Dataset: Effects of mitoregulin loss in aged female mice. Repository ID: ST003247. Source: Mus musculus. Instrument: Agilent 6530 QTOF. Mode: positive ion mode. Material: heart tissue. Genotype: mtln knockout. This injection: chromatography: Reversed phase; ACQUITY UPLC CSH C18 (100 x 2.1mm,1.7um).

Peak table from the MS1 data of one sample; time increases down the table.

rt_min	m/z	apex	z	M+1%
1.33	531.663	1.6e4	3	97
1.33	459.251	1.3e4	-	-
1.33	661.386	3.8e3	-	-
1.33	375.253	2.3e3	-	-
1.33	819.003	2.2e3	-	-
1.33	724.472	2.1e3	-	-
1.34	409.342	3.4e3	-	-
1.34	532.666	3.2e3	-	-
1.34	727.443	2.7e3	-	-
1.34	256.224	2.5e3	-	-
1.34	399.594	2.0e3	-	-
1.35	375.768	3.0e4	2	44
1.35	1448.922	1.3e4	1	88
1.35	431.292	9.8e3	-	-
1.35	376.767	5.1e3	-	-
1.35	133.076	5.0e3	-	-
1.35	750.526	4.4e3	1	43
1.35	676.425	2.3e3	-	-
1.36	702.955	2.1e4	2	82
1.36	930.545	2.8e3	1	51
1.36	226.084	2.1e3	-	-
1.38	468.973	2.0e4	3	92
1.38	484.986	5.6e3	-	-
1.38	352.237	3.5e3	-	-
1.38	557.362	3.5e3	-	-
1.38	351.980	3.0e3	-	-
1.38	363.746	2.5e3	-	-
1.38	402.229	2.3e3	-	-
1.38	443.209	2.3e3	-	-
1.39	262.840	6.3e3	-	-
1.39	465.777	5.4e3	2	64
1.39	263.507	3.6e3	-	-
1.39	744.466	3.1e3	-	-
1.39	398.279	2.0e3	-	-
1.39	860.460	2.0e3	-	-
1.39	385.205	1.9e3	-	-
1.40	362.989	1.6e4	2	44
1.40	363.242	1.5e4	-	-
1.40	647.370	1.5e4	1	37
1.40	324.190	2.9e3	-	-
1.40	421.235	2.3e3	-	-
1.41	446.280	2.2e4	-	-
1.41	726.974	6.4e3	-	-
1.41	447.260	6.2e3	-	-
1.41	742.476	5.9e3	-	-
1.41	331.216	5.4e3	1	31
1.41	353.755	4.1e3	2	54
1.41	830.530	3.4e3	1	55
1.42	429.228	1.2e4	-	-
1.42	371.743	1.1e4	2	59
1.42	558.356	3.0e3	-	-
1.42	263.173	2.8e3	-	-
1.42	590.376	2.0e3	-	-
1.42	899.513	1.9e3	-	-
1.43	632.879	1.4e4	2	88
1.43	372.742	5.1e3	2	43
1.43	596.405	4.5e3	2	68
1.43	574.372	4.0e3	2	74
1.43	256.178	3.0e3	-	-
1.43	381.222	2.9e3	-	-
1.43	600.265	2.4e3	-	-
1.43	784.463	2.2e3	-	-
1.43	422.254	2.0e3	3	89
1.43	676.926	1.9e3	-	-
1.45	370.296	3.1e4	1	24
1.45	438.197	2.9e4	-	-
1.45	474.264	2.0e4	-	-
1.45	245.111	1.8e4	-	-
1.45	378.239	1.2e4	2	42
1.45	528.312	3.0e3	-	-
1.45	421.223	2.8e3	-	-
1.45	541.853	2.4e3	-	-
1.46	457.224	6.8e3	-	-
1.46	478.222	3.9e3	-	-
1.46	534.834	3.4e3	2	86
1.46	530.321	2.2e3	-	-
1.47	546.273	2.4e4	1	42
1.47	475.279	1.2e4	3	57
1.47	544.328	4.2e3	1	44
1.47	574.365	4.1e3	1	41
1.47	414.320	2.6e3	-	-
1.48	616.348	3.2e3	-	-
1.48	379.242	1.9e3	-	-
1.49	604.403	3.0e4	2	70
1.49	298.201	1.4e4	-	-
1.49	498.311	1.2e4	-	-
1.49	403.271	9.2e3	3	68
1.49	439.200	4.9e3	-	-
1.49	444.257	3.7e3	-	-
1.49	1207.791	3.1e3	1	78
1.49	352.320	2.3e3	-	-
1.51	497.797	1.5e4	-	-
1.51	994.585	1.3e4	1	61
1.51	423.358	9.3e3	1	33
1.51	582.386	4.7e3	2	63
1.51	612.885	2.5e3	-	-
1.51	388.597	2.0e3	-	-
1.52	910.564	6.7e3	1	62
1.52	279.118	2.2e3	-	-
1.53	445.324	2.9e3	-	-
1.53	265.080	2.6e3	-	-
1.54	812.423	1.1e4	1	55
1.54	458.228	4.4e3	-	-
1.54	527.846	2.0e3	-	-
1.54	602.721	1.9e3	-	-
1.55	396.311	2.5e4	1	24
1.55	588.714	6.1e3	-	-
1.55	579.677	2.2e3	3	95
1.55	486.334	2.1e3	-	-
1.56	313.083	2.2e3	-	-
1.56	330.336	1.9e3	-	-
1.58	542.340	2.7e3	-	-
1.58	440.328	2.5e3	-	-
1.58	603.056	2.1e3	-	-
1.59	588.380	1.1e4	-	-
1.59	541.360	7.2e3	-	-
1.59	441.291	4.7e3	-	-
1.59	590.381	3.9e3	2	58
1.60	456.291	6.5e3	-	-
1.60	881.563	4.1e3	2	102
1.60	573.370	2.8e3	3	100
1.60	210.087	2.8e3	-	-
1.60	339.154	2.7e3	-	-
1.60	547.377	2.0e3	-	-
1.60	502.985	1.9e3	-	-
1.61	266.150	1.6e4	1	20
1.61	344.228	3.8e3	-	-
1.62	712.416	2.4e4	2	84
1.62	803.997	6.5e3	2	91
1.62	713.921	3.5e3	-	-
1.62	889.072	2.4e3	-	-
1.64	588.045	1.1e4	1	27
1.64	607.369	6.3e3	2	72
1.64	589.377	6.1e3	-	-
1.64	593.052	5.7e3	-	-
1.64	445.041	2.4e3	-	-
1.64	444.790	2.1e3	-	-
1.65	441.537	4.4e3	-	-
1.65	608.869	2.2e3	-	-
1.65	300.325	2.0e3	-	-
1.66	536.669	5.2e3	3	66
1.66	469.643	2.7e3	-	-
1.67	592.717	5.3e3	1	33
1.67	589.880	3.8e3	-	-
1.67	593.384	3.6e3	-	-
1.67	314.196	2.9e3	-	-
1.68	1279.777	2.9e4	1	77
1.68	642.401	7.7e3	-	-
1.68	251.128	4.2e3	-	-
1.68	470.301	3.3e3	-	-
1.68	381.206	2.7e3	-	-
1.68	385.202	2.5e3	-	-
1.70	455.787	1.2e4	-	-
1.70	455.303	6.8e3	-	-
1.70	457.272	4.9e3	-	-
1.70	364.284	3.9e3	-	-
1.71	294.207	1.6e4	1	26
1.71	414.228	1.4e4	-	-
1.71	681.950	9.9e3	-	-
1.71	399.253	3.7e3	-	-
1.71	378.297	2.9e3	-	-
1.71	503.115	2.9e3	-	-
1.71	788.030	2.6e3	-	-
1.71	320.702	2.3e3	-	-
1.72	452.321	1.2e4	1	32
1.72	412.321	9.8e3	1	31
1.72	536.331	6.2e3	-	-
1.72	538.494	4.9e3	-	-
1.73	525.356	1.0e4	3	89
1.73	200.200	6.2e3	-	-
1.73	524.478	5.3e3	1	44
1.74	459.355	1.8e4	-	-
1.74	531.663	1.4e4	3	95
1.74	534.298	6.0e3	1	40
1.74	478.237	5.2e3	1	39
1.74	422.326	4.3e3	-	-
1.74	455.638	3.0e3	-	-
1.74	532.665	2.9e3	-	-
1.74	506.272	2.7e3	-	-
1.75	796.990	1.8e4	2	100
1.75	520.284	1.6e4	1	35
1.75	449.260	4.1e3	-	-
1.75	591.852	3.3e3	2	90
1.75	121.051	2.5e3	-	-
1.75	472.786	2.5e3	-	-
1.75	590.371	2.3e3	-	-
1.75	345.575	2.1e3	-	-
1.75	539.496	2.0e3	-	-
1.77	394.520	3.6e3	-	-
1.77	423.344	2.3e3	-	-
1.77	398.999	2.2e3	-	-
1.78	305.168	9.0e3	1	19
1.78	748.536	2.0e3	-	-
1.80	540.031	3.0e4	-	-
1.80	554.707	4.7e3	-	-
1.80	704.506	3.4e3	1	38
1.80	811.042	2.6e3	-	-
1.81	405.527	1.1e4	-	-
1.81	809.541	1.1e4	2	104
1.81	416.331	5.0e3	-	-
1.81	660.486	4.5e3	1	42
1.81	761.403	4.0e3	1	45
1.81	469.795	3.9e3	-	-
1.83	405.275	1.3e4	2	49
1.83	682.450	7.9e3	2	48
1.83	616.463	5.1e3	-	-
1.83	441.288	3.1e3	-	-
1.83	683.445	2.5e3	-	-
1.84	528.410	7.9e3	1	29
1.84	626.725	6.6e3	-	-
1.84	572.437	6.4e3	1	38
1.84	810.544	5.9e3	-	-
1.84	225.131	3.8e3	-	-
1.84	546.336	2.6e3	-	-
1.85	540.700	1.8e4	-	-
1.85	544.341	1.6e4	-	-
1.85	484.381	9.8e3	-	-
1.85	938.579	3.7e3	2	111
1.85	542.333	2.4e3	-	-
1.85	611.715	2.0e3	-	-
1.86	396.329	1.2e4	1	26
1.86	541.034	6.8e3	-	-
1.86	335.277	4.1e3	-	-
1.86	470.043	4.0e3	-	-
1.86	485.372	3.8e3	-	-
1.86	296.258	3.4e3	-	-
1.86	291.194	3.2e3	-	-
1.86	291.251	3.1e3	-	-
1.86	441.355	3.0e3	-	-
1.86	627.058	3.0e3	-	-
1.86	522.339	2.4e3	-	-
1.87	440.358	9.8e3	-	-
1.87	465.778	9.3e3	1	47
1.87	626.056	9.3e3	3	114
1.87	581.380	8.1e3	-	-
1.87	352.307	7.9e3	1	21
1.87	466.285	5.4e3	1	44
1.87	384.346	3.4e3	-	-
1.88	310.183	8.4e3	2	33
1.88	517.859	8.3e3	-	-
1.88	345.241	7.7e3	3	58
1.88	930.546	5.7e3	1	58
1.88	308.279	3.5e3	-	-
1.88	313.144	2.9e3	-	-
1.88	406.027	2.8e3	-	-
1.90	309.183	2.0e4	2	35
1.90	357.234	2.0e4	3	66
1.90	1069.682	1.9e4	1	63
1.90	546.343	2.7e3	-	-
1.91	514.833	2.2e3	-	-
1.91	542.341	2.1e3	-	-
1.92	513.337	1.1e4	-	-
1.92	495.341	3.7e3	2	46
1.92	263.129	2.0e3	-	-
1.93	548.309	1.1e4	2	67
1.93	516.650	5.1e3	3	103
1.93	342.558	2.7e3	3	80
1.93	1095.601	2.1e3	1	61
1.94	548.306	1.1e4	2	66
1.94	454.970	7.4e3	-	-
1.94	513.831	6.4e3	-	-
1.94	774.469	6.3e3	2	97
1.94	545.346	5.7e3	-	-
1.96	557.360	3.0e3	2	73
1.97	596.338	3.7e3	-	-
1.97	423.028	3.3e3	-	-
1.97	419.185	2.4e3	-	-
1.97	888.569	2.1e3	-	-
1.97	444.785	2.1e3	-	-
1.98	519.829	3.0e4	1	24
1.98	1038.648	9.4e3	1	64
1.99	433.784	1.5e4	-	-
1.99	563.366	9.3e3	3	95
1.99	555.041	4.8e3	-	-
1.99	844.545	3.2e3	-	-
1.99	317.121	3.0e3	-	-
2.00	279.159	3.0e4	1	17
2.00	434.034	1.5e4	-	-
2.02	149.023	1.6e4	1	9
2.02	301.142	1.5e4	1	18
2.02	205.084	1.2e4	1	16
2.02	597.376	9.7e3	-	-
2.02	676.424	2.5e3	2	79
2.02	443.359	2.4e3	-	-
2.02	472.340	2.1e3	-	-
2.03	442.348	7.2e3	1	30
2.03	422.778	3.9e3	-	-
2.03	845.046	3.8e3	2	57
2.04	224.128	2.5e4	-	-
2.04	866.558	2.5e4	2	105
2.04	347.228	3.0e3	-	-
2.04	554.291	2.9e3	-	-
2.04	726.456	2.3e3	-	-
2.04	324.421	2.1e3	-	-
2.05	398.588	2.3e3	-	-
2.06	597.878	6.2e3	-	-
2.06	564.368	2.8e3	-	-
2.06	398.771	2.5e3	-	-
2.07	569.675	9.6e3	3	103
2.07	854.006	8.6e3	2	101
2.07	300.289	3.6e3	1	24
2.07	434.787	2.3e3	-	-
2.09	369.200	3.4e3	-	-
2.10	423.279	2.3e3	-	-
2.11	448.342	1.1e4	1	31
2.11	745.991	9.8e3	2	90
2.11	434.536	3.7e3	-	-
2.11	868.563	2.1e3	-	-
2.11	806.582	2.0e3	1	51
2.12	497.665	9.7e3	3	87
2.13	762.556	3.6e3	1	46
2.13	546.353	2.5e3	-	-
2.13	399.264	2.5e3	-	-
2.13	386.328	2.2e3	-	-
2.13	485.360	2.1e3	-	-
2.13	505.806	2.1e3	-	-
2.15	639.387	9.6e3	2	75
2.15	718.530	5.0e3	1	40
2.15	352.316	2.5e3	-	-
2.15	416.533	2.5e3	-	-
2.16	674.505	6.9e3	1	39
2.16	488.309	2.2e3	-	-
2.16	506.314	1.9e3	-	-
2.17	586.453	9.9e3	1	35
2.17	630.479	9.3e3	1	34
2.17	370.331	4.1e3	-	-
2.17	240.149	1.9e3	-	-
2.19	542.427	1.3e4	1	29
2.19	334.478	2.1e3	-	-
2.20	498.397	1.6e4	1	32
2.20	372.333	2.3e3	-	-
2.22	531.321	4.2e3	-	-
2.22	393.319	2.7e3	-	-
2.22	340.320	2.1e3	-	-
2.22	173.079	2.0e3	-	-
2.23	410.348	2.2e4	1	23
2.23	454.374	1.8e4	1	29
2.23	349.294	7.7e3	1	22
2.23	322.295	5.9e3	1	21
2.23	394.324	2.4e3	-	-
2.24	366.321	1.5e4	1	25
2.24	186.058	1.3e4	1	16
2.24	305.268	6.7e3	1	21
2.24	392.314	3.8e3	-	-
2.24	456.293	3.3e3	-	-
2.24	1044.577	1.9e3	1	52
2.25	305.270	7.5e3	1	18
2.25	348.288	3.2e3	-	-
2.25	523.295	3.0e3	2	96
2.26	522.794	5.0e3	2	55
2.28	308.291	2.9e3	-	-
2.29	499.641	3.0e3	3	82
2.30	564.299	5.6e3	-	-
2.31	412.341	3.7e3	1	25
2.32	748.956	3.3e3	2	87
2.35	471.380	4.0e3	1	38
2.35	500.311	2.5e3	-	-
2.36	674.469	4.6e3	1	46
2.36	630.728	3.0e3	3	106
2.36	493.358	1.9e3	-	-
2.37	465.405	3.1e3	-	-
2.37	487.385	2.2e3	-	-
2.38	625.314	8.3e3	-	-
2.38	324.290	6.2e3	1	30
2.38	632.414	6.0e3	1	41
2.38	394.274	2.5e3	-	-
2.39	104.107	3.3e3	-	-
2.39	686.465	2.0e3	-	-
2.41	534.300	4.4e3	-	-
2.41	346.270	3.3e3	-	-
2.41	568.360	2.5e3	1	38
2.41	441.297	2.0e3	-	-
2.41	485.359	2.0e3	1	49
2.41	646.430	1.9e3	-	-
2.42	502.329	5.1e3	-	-
2.42	544.340	2.3e3	-	-
2.42	733.442	2.1e3	2	73
2.43	522.662	1.1e4	-	-
2.43	391.748	6.2e3	-	-
2.43	1562.954	5.8e3	1	76
2.43	522.997	3.9e3	-	-
2.44	391.497	7.4e3	2	42
2.44	626.379	3.5e3	-	-
2.44	327.336	3.1e3	-	-
2.44	416.533	2.0e3	-	-
2.45	454.295	2.8e3	-	-
2.47	602.371	3.1e3	1	42
2.50	124.086	2.7e3	-	-
2.50	776.572	2.1e3	1	47
2.51	228.231	2.7e4	1	15
2.51	688.518	4.0e3	-	-
2.52	1133.720	1.3e4	1	66
2.52	435.278	1.0e4	1	28
2.52	732.545	3.1e3	-	-
2.52	334.310	3.0e3	1	26
2.54	374.304	3.0e3	1	30
2.54	627.059	2.2e3	3	62
2.55	634.376	5.8e3	1	48
2.55	547.271	4.5e3	1	35
2.55	938.578	3.6e3	2	102
